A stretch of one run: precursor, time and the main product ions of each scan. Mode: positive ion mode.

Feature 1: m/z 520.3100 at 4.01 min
Very strong (>70%): 195.065
Medium (10-30%): 196.069, 358.261, 520.303, 473.243, 260.104, 461.152
Weak (<10%): 292.136, 264.138, 359.261, 113.072, 221.087, 414.205, 358.277, 456.211, 503.259, 358.296, 252.115, 359.105, 216.998, 294.151, 332.860, 267.134, 249.116, 414.149, 473.224, 473.288, 209.169

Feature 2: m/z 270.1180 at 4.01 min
Very strong (>70%): 103.055, 122.097
Medium (10-30%): 107.050, 131.049, 79.055
Weak (<10%): 123.099, 104.059, 131.056, 77.042

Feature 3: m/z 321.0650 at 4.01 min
Very strong (>70%): 304.206, 135.083, 205.086
Strong (30-70%): 276.204, 240.167, 136.058, 83.086, 221.126, 98.073, 120.098, 276.130, 263.134, 247.092, 204.138, 239.107, 104.111, 123.004, 174.056, 304.195, 167.090, 175.048, 306.091, 221.098, 133.067, 161.054, 159.065, 89.044, 120.084

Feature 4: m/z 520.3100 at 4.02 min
Very strong (>70%): 195.065
Strong (30-70%): 292.130
Medium (10-30%): 195.075, 264.137, 196.073, 473.244
Weak (<10%): 311.173, 477.324, 456.215, 260.102, 181.044, 213.134, 358.266, 363.805, 316.184, 361.105, 373.130, 181.055, 120.087, 358.251, 413.214, 272.152, 137.062, 449.237, 462.224, 179.078, 166.087, 213.120

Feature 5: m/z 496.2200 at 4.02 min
Very strong (>70%): 479.220
Strong (30-70%): 478.233, 325.107, 408.145
Medium (10-30%): 480.220, 149.060, 351.088
Weak (<10%): 407.160, 366.134, 326.110, 425.171, 409.151, 350.104, 422.163, 283.096, 112.112, 175.038, 126.054

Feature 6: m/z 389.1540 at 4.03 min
Very strong (>70%): 232.095, 284.128
Strong (30-70%): 330.142, 235.114, 187.073, 283.152, 347.160, 330.130, 190.081, 232.106, 244.106
Medium (10-30%): 305.189, 347.182, 285.136, 331.133, 113.994, 232.119, 158.066, 215.076, 180.071, 236.115, 245.104, 235.105, 236.088, 120.082, 330.173, 283.133, 330.153

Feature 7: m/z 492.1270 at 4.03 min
Very strong (>70%): 268.082, 124.039, 207.066
Strong (30-70%): 225.077
Medium (10-30%): 106.028, 250.073, 269.085, 81.039, 181.084
Weak (<10%): 127.039, 106.034, 183.071, 183.063, 109.031, 181.095, 175.037, 185.169, 184.072, 175.044, 292.160, 208.074, 147.047, 119.056, 355.990, 280.163, 208.064, 226.069, 301.146

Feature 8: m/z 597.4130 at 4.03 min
Very strong (>70%): 580.407
Strong (30-70%): 227.177, 470.373, 579.420, 581.412
Medium (10-30%): 467.329, 357.289, 210.147, 341.244, 453.335, 454.345, 354.248, 244.207, 453.355, 114.095, 355.238, 241.155, 340.267, 495.227, 579.443, 450.302, 184.080, 228.162, 104.112, 354.233, 184.071, 104.105, 336.234

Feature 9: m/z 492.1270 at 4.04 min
Very strong (>70%): 124.040, 268.082, 207.066
Strong (30-70%): 225.079
Medium (10-30%): 106.028, 250.071, 181.087, 269.082
Weak (<10%): 175.035, 183.071, 109.028, 183.061, 492.133, 232.075, 125.043, 185.174, 127.042, 208.070, 175.045, 280.125, 292.164, 107.034, 322.089, 148.072, 127.036, 213.159, 214.122, 81.030

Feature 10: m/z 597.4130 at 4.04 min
Very strong (>70%): 580.401
Strong (30-70%): 104.107, 453.341, 340.259, 354.250, 357.287, 227.175, 580.422, 241.151, 467.324
Medium (10-30%): 114.100, 354.230, 581.408, 579.417, 450.291, 454.331, 470.368, 341.245, 579.433, 449.317, 323.241, 227.186, 450.305, 104.113, 228.168, 337.214, 495.228, 419.306

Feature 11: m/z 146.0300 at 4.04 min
Very strong (>70%): 91.054
Strong (30-70%): 117.058, 118.066
Medium (10-30%): 128.050
Weak (<10%): 101.039, 92.060, 90.045

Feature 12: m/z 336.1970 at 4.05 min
Very strong (>70%): 120.081
Medium (10-30%): 146.059
Weak (<10%): 103.055, 121.084, 143.121, 146.069, 128.050, 177.107, 86.100

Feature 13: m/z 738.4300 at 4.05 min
Very strong (>70%): 738.440
Strong (30-70%): 429.235
Weak (<10%): 430.238, 619.381, 520.326, 528.310, 310.177

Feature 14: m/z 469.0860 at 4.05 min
Very strong (>70%): 158.116
Medium (10-30%): 307.127, 144.103, 158.126, 140.105, 84.086, 325.139, 289.251, 300.147, 130.064, 95.088, 425.130, 226.121, 327.145, 410.139, 70.065, 226.136
Weak (<10%): 191.093, 349.209, 187.072, 328.136, 383.123, 206.153, 289.131, 130.055, 362.185, 423.114, 407.264

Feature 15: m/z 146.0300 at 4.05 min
Very strong (>70%): 91.054
Strong (30-70%): 117.058, 118.065
Medium (10-30%): 128.050
Weak (<10%): 92.059, 101.040, 90.046

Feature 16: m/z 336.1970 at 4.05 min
Very strong (>70%): 120.081
Medium (10-30%): 146.064
Weak (<10%): 146.056, 121.083, 86.097, 143.117, 132.102, 143.125, 189.129, 128.048, 144.118, 177.095, 83.052, 126.095, 103.055, 132.081

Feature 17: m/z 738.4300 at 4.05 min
Very strong (>70%): 738.438
Strong (30-70%): 429.234
Weak (<10%): 430.237, 619.384, 528.302

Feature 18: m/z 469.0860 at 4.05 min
Very strong (>70%): 158.119
Medium (10-30%): 191.079, 328.141, 307.127, 130.063, 218.150, 452.257, 327.131, 175.085, 242.148, 287.147, 126.055, 268.077
Weak (<10%): 329.117, 381.194, 248.172, 290.220, 287.862, 275.128, 268.178, 140.072, 241.155, 218.140, 451.103, 260.160, 448.231, 248.164, 307.144

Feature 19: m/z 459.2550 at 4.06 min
Very strong (>70%): 89.060
Strong (30-70%): 133.084, 133.096
Medium (10-30%): 374.093, 312.105, 251.113, 297.089
Weak (<10%): 416.140, 422.058, 234.073, 231.186, 314.162, 382.153, 348.126, 330.703, 370.196, 395.936, 122.029, 249.072, 287.164, 406.274, 299.069, 113.063, 424.239, 201.177, 215.091, 428.146, 110.105

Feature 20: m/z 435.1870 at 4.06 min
Very strong (>70%): 108.081, 190.124
Medium (10-30%): 291.067, 417.210, 399.205, 81.069, 108.047, 208.137, 399.186, 191.130
Weak (<10%): 418.203, 400.196, 174.064, 146.058, 146.065, 126.055, 120.080, 419.190, 79.057, 348.118, 70.069, 102.061, 376.134, 381.178, 233.126, 348.135, 120.088, 109.088

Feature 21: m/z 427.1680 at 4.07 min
Very strong (>70%): 265.142
Strong (30-70%): 247.132
Medium (10-30%): 213.160, 185.166, 266.151, 120.076, 120.084, 213.172, 197.127, 116.070, 351.085, 215.147
Weak (<10%): 275.057, 355.129, 395.078, 169.137, 372.395, 246.079, 263.106, 409.093, 300.275, 363.085, 261.175, 217.108, 184.074, 215.134, 352.185, 86.098

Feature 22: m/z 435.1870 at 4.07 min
Very strong (>70%): 190.124, 108.080
Medium (10-30%): 417.201, 108.046, 208.131, 291.069, 399.201, 81.069, 322.144
Weak (<10%): 109.087, 399.187, 155.122, 191.127, 146.060, 79.056, 208.143, 419.193, 265.093, 419.206, 110.100, 233.160, 338.204, 192.065, 98.076, 348.123, 226.141, 108.056, 172.144

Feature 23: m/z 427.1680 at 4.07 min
Very strong (>70%): 265.142
Strong (30-70%): 120.080
Medium (10-30%): 247.127, 247.140, 185.163, 266.146, 217.098, 215.139
Weak (<10%): 116.070, 411.111, 197.134, 380.073, 203.057, 185.169, 72.081, 248.140, 241.155, 183.148, 158.986, 310.137, 70.068, 383.214, 116.042, 213.159, 309.087, 195.054, 144.080, 207.065

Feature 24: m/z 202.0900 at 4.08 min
Very strong (>70%): 174.091
Medium (10-30%): 145.091, 146.095, 175.093
Weak (<10%): 160.071, 171.054, 159.067, 145.053, 160.061, 103.055, 188.084, 161.071, 171.068, 130.066, 175.079, 170.048, 161.081, 104.055, 147.059, 116.052, 132.077, 131.072, 159.111, 158.062, 117.057, 132.069

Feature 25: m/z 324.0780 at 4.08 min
Very strong (>70%): 130.069
Strong (30-70%): 132.045, 146.062
Medium (10-30%): 224.076, 184.081, 198.055, 212.071, 200.074, 160.078, 226.086, 118.065, 172.075, 198.093, 216.071, 158.060, 148.073, 184.072, 133.051, 212.080
Weak (<10%): 170.066, 214.051, 196.076, 106.065, 143.049, 182.067, 288.092, 174.053, 214.087

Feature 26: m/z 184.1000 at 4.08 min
Very strong (>70%): 85.029
Medium (10-30%): 85.035, 102.063, 143.060, 84.046, 156.059, 129.069, 83.083, 156.093, 103.044
Weak (<10%): 140.057, 167.068, 142.053, 125.009, 154.063, 157.061, 116.047, 55.058, 156.078, 143.067, 157.071, 57.036, 129.037, 153.991, 157.080, 93.059, 102.053, 155.062

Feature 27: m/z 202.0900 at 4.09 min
Very strong (>70%): 174.092
Medium (10-30%): 146.096, 160.068, 145.093
Weak (<10%): 131.075, 171.059, 159.068, 145.054, 171.050, 145.079, 175.096, 175.087, 130.067, 160.060, 191.205, 144.085, 131.062, 129.071, 103.052, 146.076, 158.076, 143.060, 142.053, 103.058, 145.106, 77.037, 146.110

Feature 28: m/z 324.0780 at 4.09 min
Very strong (>70%): 130.067
Strong (30-70%): 146.061, 132.044, 212.072, 224.074, 172.076
Medium (10-30%): 158.062, 196.075, 118.064, 196.042, 118.072, 184.077, 170.058, 198.054, 156.080, 198.066, 106.069, 128.051, 270.077, 144.079, 168.082, 198.091
Weak (<10%): 240.076, 289.102, 181.091, 158.073, 159.120, 225.100

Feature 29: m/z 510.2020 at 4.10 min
Very strong (>70%): 493.199, 246.076
Strong (30-70%): 422.120, 492.212
Medium (10-30%): 439.145, 177.054, 494.195, 422.135, 421.139, 247.085, 439.163, 494.220, 423.141, 334.183, 284.167
Weak (<10%): 339.084, 112.111, 307.078, 451.089, 364.081, 163.040, 263.105, 394.135, 260.093, 440.152, 248.093, 396.151, 234.121

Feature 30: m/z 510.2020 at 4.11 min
Very strong (>70%): 246.076, 493.197
Strong (30-70%): 422.127
Medium (10-30%): 439.152, 492.221, 494.205, 129.139, 421.144, 163.039, 492.200, 177.059
Weak (<10%): 177.051, 423.126, 334.180, 247.079, 439.134, 396.150, 112.112, 467.278, 494.224, 396.134, 365.077, 365.062, 202.112, 165.090, 235.044, 245.085, 247.097

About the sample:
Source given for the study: cover crops
Preparation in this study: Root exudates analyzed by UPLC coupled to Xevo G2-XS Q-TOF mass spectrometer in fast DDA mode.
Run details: material: root exudate
Project: CoverCrop RootExudates LCMS/MS DDA
